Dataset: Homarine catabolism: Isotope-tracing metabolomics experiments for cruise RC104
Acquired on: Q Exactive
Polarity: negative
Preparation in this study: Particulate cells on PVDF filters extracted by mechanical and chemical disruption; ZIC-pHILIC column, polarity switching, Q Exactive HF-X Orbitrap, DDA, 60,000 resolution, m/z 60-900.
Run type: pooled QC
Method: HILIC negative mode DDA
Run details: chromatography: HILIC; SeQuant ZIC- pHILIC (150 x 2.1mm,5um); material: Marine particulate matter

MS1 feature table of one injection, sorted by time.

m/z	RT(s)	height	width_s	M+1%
108.0191	595	3.9e4	24	-
212.7852	595	3.9e4	12	-
90.0085	595	3.6e4	12	-
177.0774	595	3.2e4	40	-
140.8714	595	3.1e4	8	-
149.0459	595	3.1e4	7	-
172.0621	595	2.8e4	15	-
94.9125	595	2.8e4	49	-
173.0825	595	2.7e4	13	-
202.7956	595	2.5e4	17	-
173.0461	595	2.4e4	8	-
133.0590	595	1.8e4	15	-
187.0618	595	1.4e4	11	-
211.9462	596	8.1e4	15	-
130.0400	596	7.5e4	10	-
136.0505	596	7.2e4	36	-
198.8078	596	2.5e4	31	-
138.0186	596	2.5e4	52	-
150.9495	596	2.2e4	19	-
93.0438	596	1.7e4	23	-
170.8523	596	1.2e4	8	-
61.0168	597	7.9e4	7	-
211.2808	597	5.1e4	6	-
213.7834	597	5.0e4	18	-
253.0927	597	3.9e4	16	-
215.7807	597	3.3e4	14	-
156.8725	597	3.2e4	21	-
179.8411	597	2.8e4	34	-
189.8574	597	2.5e4	17	-
226.8793	598	5.1e4	13	-
296.6891	598	2.9e4	7	-
187.8603	598	2.4e4	18	-
211.7858	599	4.7e4	14	-
216.7802	599	4.3e4	15	-
254.7369	599	2.0e4	16	-
133.0396	599	1.6e4	10	-
186.9240	601	5.2e4	14	-
203.8551	601	4.2e4	14	-
214.7827	601	4.2e4	20	-
214.0813	602	1.0e5	38	-
199.8600	602	9.9e4	14	-
201.8579	602	9.9e4	14	-
218.7885	602	7.5e4	14	-
218.8955	602	7.4e4	66	-
97.9719	602	4.1e4	8	-
177.8440	602	2.9e4	17	-
220.7861	603	6.6e4	12	-
116.8923	603	4.5e4	10	-
94.9557	603	3.8e4	13	-
207.8983	603	3.1e4	26	-
196.8108	603	2.3e4	26	-
218.7776	603	2.2e4	14	-
212.7852	604	4.2e4	7	-
180.0659	604	4.1e4	20	-
216.7907	604	3.7e4	13	-
258.9822	604	3.1e4	14	-
154.8746	604	2.7e4	26	-
252.7394	604	2.4e4	16	-
105.0181	604	1.6e4	10	-
157.0511	605	4.2e4	10	-
208.7890	605	4.2e4	15	-
335.0171	605	2.0e4	12	-
171.1383	605	1.6e4	5	-
156.0558	605	1.6e4	16	-
61.0169	607	8.2e4	7	-
178.8331	607	4.6e4	19	-
65.9973	607	3.1e4	10	-
217.0295	607	2.2e4	13	-
222.7838	607	1.7e4	14	-
284.2676	607	1.7e4	32	-
356.8580	607	1.5e4	12	-
116.8923	608	5.6e4	4	-
61.0360	608	5.3e4	14	-
206.7914	608	3.3e4	15	-
132.0656	608	2.6e4	19	-
260.9801	608	2.4e4	13	-
312.9258	608	2.1e4	11	-
152.8828	608	2.0e4	36	-
210.7866	608	2.0e4	13	-
132.8991	608	2.0e4	29	-
205.9003	609	5.8e4	20	-
140.8715	609	5.6e4	27	-
187.0969	609	3.8e4	30	-
248.9246	609	3.5e4	23	-
212.1318	609	2.7e4	23	-
160.9051	609	2.7e4	20	-
118.8894	609	2.3e4	19	-
108.0555	609	2.0e4	12	-
165.8358	609	1.8e4	15	-
376.8664	609	1.7e4	8	-
169.8327	610	1.0e5	40	-
136.8621	610	9.6e4	22	-
203.9023	610	3.0e4	23	-
268.9760	610	2.4e4	12	-
192.8135	610	2.1e4	23	-
311.9120	610	1.7e4	16	-
329.9227	610	1.7e4	12	-
157.0053	610	1.7e4	28	-
145.0510	611	9.8e4	18	-
215.0322	611	6.4e4	14	-
131.0353	611	6.1e4	17	-
218.8956	611	5.0e4	6	-
173.0824	611	2.5e4	19	-
71.0126	611	2.4e4	32	-
332.9159	611	1.9e4	27	-
160.0618	611	1.5e4	8	-
119.9458	611	1.5e4	25	-
190.8763	611	1.3e4	19	-
178.8580	611	1.3e4	15	-
208.9342	612	1.1e5	23	-
168.8354	612	9.3e4	28	-
114.8944	612	7.7e4	18	-
166.8323	612	5.8e4	26	-
61.0155	612	4.9e4	7	-
214.9446	612	3.8e4	19	-
79.9561	612	1.3e4	11	-
212.1233	612	1.3e4	12	-
123.0188	612	1.2e4	11	-
212.9394	613	1.0e5	15	17
177.0396	613	1.0e5	38	-
116.8924	613	5.5e4	14	-
166.8358	613	5.5e4	23	-
171.8312	613	5.5e4	23	-
250.9217	613	3.1e4	19	-
314.9054	613	3.0e4	16	-
190.8162	613	2.9e4	24	-
174.9458	613	2.3e4	17	-
172.9478	613	2.2e4	23	-
286.9119	613	2.0e4	24	-
156.9900	613	1.8e4	13	-
152.0014	613	1.4e4	19	-
312.9084	615	5.7e4	17	-
330.9189	615	5.4e4	18	-
258.9211	615	4.3e4	16	-
210.9312	615	3.8e4	20	-
174.8283	615	3.7e4	23	-
173.8283	615	3.1e4	5	-
346.8911	615	2.5e4	42	-
228.9172	615	2.2e4	16	-
254.9386	615	1.7e4	19	-
212.9476	616	9.4e4	18	-
148.8628	616	9.3e4	11	-
117.9997	616	3.1e4	14	-
168.8312	616	3.0e4	14	-
216.9337	616	1.9e4	15	-
272.8961	616	1.6e4	14	-
118.0035	616	1.3e4	15	-
133.0509	617	4.8e4	11	-
61.0191	617	4.5e4	16	-
61.0361	617	3.6e4	27	-
159.0666	617	2.9e4	6	-
161.9019	617	2.9e4	20	-
188.8185	617	2.4e4	30	-
224.8116	617	2.1e4	26	-
328.1684	617	1.6e4	28	-
159.9524	617	1.3e4	10	-
244.0824	619	6.3e4	23	-
96.9589	619	2.0e4	14	-
204.8481	619	1.7e4	9	-
232.9243	619	1.6e4	20	-
214.8587	619	1.5e4	25	-
61.0136	619	1.5e4	37	-
171.8331	619	1.5e4	17	-
129.0909	619	1.4e4	15	-
101.0344	619	1.2e4	8	-
128.9981	620	3.7e4	16	-
114.9190	620	3.7e4	17	-
188.8472	620	2.8e4	17	-
130.9951	620	2.4e4	24	-
160.0508	620	1.8e4	14	-
167.0122	621	2.4e4	13	-
186.8501	621	2.0e4	18	-
226.8086	621	2.0e4	27	-
190.8443	621	1.9e4	8	-
132.9832	621	1.5e4	15	-
172.8310	622	4.3e4	24	-
252.9414	622	3.2e4	35	-
240.7892	622	1.4e4	12	-
211.2805	624	2.4e4	23	-
137.8908	624	2.0e4	28	-
65.9973	624	1.6e4	13	-
96.9209	625	7.7e4	25	-
270.1114	625	2.4e4	19	-
171.8299	625	2.3e4	32	-
163.0271	625	2.1e4	19	-
197.9574	625	1.8e4	45	-
150.8862	625	1.8e4	22	-
61.0008	626	1.1e5	5	-
198.9538	626	4.3e4	65	-
100.0028	626	1.3e4	22	-
145.0510	628	1.1e5	9	-
130.0400	628	7.4e4	5	-
246.0570	628	5.1e4	55	-
121.0283	628	2.2e4	31	-
66.0085	628	1.6e4	8	-
120.0192	628	1.5e4	8	-
104.0241	628	1.3e4	10	-
171.8878	628	1.3e4	8	-
216.0985	629	4.2e4	27	-
159.0766	629	3.6e4	11	-
286.8800	630	4.8e4	45	-
96.9528	630	1.9e4	26	-
123.9009	631	1.8e4	25	-
132.8990	631	1.6e4	20	-
171.0667	632	4.0e4	5	-
171.8316	632	2.3e4	7	-
206.8218	632	1.7e4	32	-
150.8875	632	1.6e4	11	-
196.0641	632	1.5e4	15	-
164.8385	634	9.0e4	10	-
87.0075	634	4.4e4	61	-
172.8312	635	2.5e4	23	-
212.8613	635	1.9e4	16	-
96.7227	635	1.4e4	21	-
464.9862	635	1.3e4	21	-
253.0927	636	9.6e4	18	16
117.9998	636	5.0e4	36	-
91.9654	636	2.3e4	11	-
150.8597	636	1.5e4	18	-
224.0070	636	1.3e4	9	-
129.0546	636	1.2e4	20	-
116.0027	637	5.8e4	32	-
114.9191	637	5.0e4	18	-
123.9482	637	4.1e4	30	-
108.9186	637	3.6e4	25	-
99.0187	637	1.8e4	17	-
90.0085	639	4.0e4	34	-
193.9784	639	2.8e4	26	-
112.9844	640	9.7e4	53	-
195.9756	640	4.1e4	23	-
181.0710	640	2.8e4	19	-
217.0480	641	1.1e5	19	8
142.9719	641	9.2e4	28	-
125.9452	641	5.1e4	28	-
127.9423	641	2.0e4	15	-
197.9725	641	2.0e4	25	-
105.0181	641	2.0e4	66	-
228.0696	641	1.7e4	46	-
301.9826	641	1.5e4	12	-
98.9837	641	1.4e4	42	-
171.0192	641	1.2e4	19	-
89.9684	643	1.0e5	27	-
100.9698	643	4.2e4	63	-
144.9689	643	3.4e4	26	-
187.0608	643	2.1e4	47	-
187.0969	643	1.8e4	15	-
268.9139	643	1.3e4	16	-
62.1131	643	1.3e4	9	-
288.8770	644	3.4e4	40	-
96.9857	644	2.3e4	36	-
150.8591	644	1.5e4	28	-
140.9748	645	9.7e4	29	-
116.0026	645	6.2e4	5	-
133.0508	645	4.7e4	6	-
219.0450	645	4.6e4	15	-
157.0097	645	4.5e4	23	-
106.9215	645	3.3e4	23	-
115.0389	645	1.6e4	25	-
95.9846	645	1.4e4	17	-
169.0062	645	1.2e4	22	-
61.0168	647	7.9e4	11	-
112.9981	647	2.9e4	48	-
130.0498	647	2.0e4	73	-
164.0378	647	1.7e4	27	-
173.0449	647	1.6e4	15	-
248.9792	647	1.4e4	11	-
107.0432	648	6.8e4	8	-
159.0669	648	5.5e4	6	-
93.0082	648	5.4e4	26	-
110.0347	648	5.0e4	11	-
95.0239	648	4.4e4	7	-
116.0341	648	4.0e4	52	-
99.0187	648	3.0e4	15	-
144.0557	648	2.7e4	23	-
146.0714	648	2.6e4	19	-
69.0081	648	2.5e4	23	-
160.0507	648	2.3e4	10	-
94.0034	648	2.1e4	15	-
84.0191	648	2.0e4	16	-
146.0350	648	2.0e4	21	-
137.0343	648	1.8e4	7	-
152.9949	648	1.4e4	22	-
110.9157	648	1.4e4	18	-
190.0727	648	1.3e4	7	-
99.9689	650	6.9e4	35	-
129.0182	650	6.2e4	49	-
96.9508	650	2.5e4	44	-
200.9999	650	2.2e4	10	-
462.9895	650	1.4e4	20	-
61.0039	650	1.2e4	5	-
250.0487	651	5.4e4	46	-
110.8978	651	3.3e4	60	-
208.9021	651	2.5e4	46	-
150.8873	651	1.8e4	10	-
212.8614	652	1.4e4	11	-
65.0132	654	5.4e4	5	-
96.9860	654	2.8e4	13	-
118.0035	654	1.6e4	8	-
80.0241	654	1.5e4	15	-
96.7226	654	1.5e4	9	-
145.0510	655	9.7e4	11	-
68.0129	655	4.3e4	15	-
125.0345	655	3.7e4	15	-
152.0456	655	2.5e4	12	-
277.0930	655	2.2e4	19	-
164.8385	656	1.1e5	19	-
61.0193	656	2.3e4	14	-
99.0075	656	2.0e4	63	-
103.0388	656	1.9e4	79	-
142.9162	656	1.8e4	7	-
254.7700	656	1.5e4	12	-
304.9866	656	1.4e4	9	-
338.9658	657	5.5e4	23	-
108.9007	657	5.1e4	62	-
184.0067	657	4.4e4	45	-
130.9562	657	2.9e4	53	-
171.8879	657	1.4e4	7	-
222.8232	657	1.3e4	6	-
93.9594	658	3.6e4	54	-
166.0745	658	2.9e4	22	-
155.0204	658	2.5e4	12	-
202.0729	658	1.7e4	13	-
186.9240	658	1.7e4	7	-
140.0456	658	1.4e4	14	-
132.0291	658	1.4e4	6	-
98.9727	659	1.0e5	38	-
96.9209	659	7.7e4	18	-
340.9629	659	4.3e4	24	-
149.0672	659	2.4e4	12	-
116.0243	659	1.6e4	7	-
201.0763	659	1.5e4	10	-
396.9119	659	1.5e4	12	-
162.0764	659	1.4e4	15	-
93.0164	659	1.2e4	8	-
63.9913	661	5.9e4	54	-
61.0168	661	3.7e4	8	-
62.9841	661	3.0e4	44	-
165.0774	661	2.3e4	23	-
102.0184	661	2.0e4	32	-
172.0622	661	2.0e4	13	-
189.0775	661	1.9e4	13	-
173.0810	661	1.7e4	26	-
110.0235	661	1.7e4	11	-
116.0027	662	6.6e4	23	-
157.0609	662	5.3e4	12	-
160.0606	662	4.6e4	23	-
302.9893	662	2.6e4	24	-
345.1304	662	2.4e4	18	-
142.0499	662	1.9e4	14	-
150.8863	662	1.8e4	23	-
166.0808	662	1.8e4	23	-
400.9063	662	1.4e4	17	-
288.1035	663	2.5e4	17	-
398.9091	663	1.8e4	21	-
98.9727	664	1.0e5	6	-
286.1063	664	6.1e4	16	-
149.0445	664	5.8e4	27	-
236.1137	664	3.6e4	16	-
136.8608	664	2.9e4	26	-
228.9524	664	2.1e4	6	-
246.1094	664	2.0e4	16	-
91.0289	666	8.9e4	6	-
148.0507	666	8.3e4	5	-
136.0506	666	8.0e4	5	-
163.0617	666	7.5e4	11	-
122.0349	666	7.5e4	6	-
68.0129	666	6.8e4	5	-
121.0508	666	5.9e4	14	-
107.0239	666	5.6e4	14	-
82.0286	666	5.5e4	6	-
66.0085	666	5.1e4	15	-
133.0508	666	5.0e4	16	-
118.0399	666	4.7e4	6	-
172.0275	666	4.4e4	7	-
111.0188	666	4.1e4	11	-
124.0505	666	4.0e4	6	-
65.9973	666	3.9e4	17	-
108.0191	666	3.2e4	13	-
177.0775	666	2.3e4	28	-
114.0185	666	2.3e4	24	-
162.0665	666	2.1e4	14	-
97.0394	666	2.1e4	14	-
138.0298	666	1.7e4	15	-
72.9919	666	1.7e4	38	-
94.9630	666	1.3e4	11	-
131.0353	667	7.9e4	7	-
61.0167	667	5.9e4	7	-
134.0349	667	5.8e4	7	-
159.0660	667	3.1e4	14	-
137.9440	667	2.6e4	30	-
116.0242	667	2.3e4	19	-
150.8875	667	2.2e4	13	-
161.0454	667	1.4e4	7	-
110.9333	668	7.6e4	36	-
204.8248	668	4.7e4	20	-
202.8278	668	2.8e4	28	-
273.1206	668	2.4e4	19	-
152.8829	668	1.7e4	30	-
94.9557	669	8.8e4	39	-
89.0231	669	5.1e4	42	-
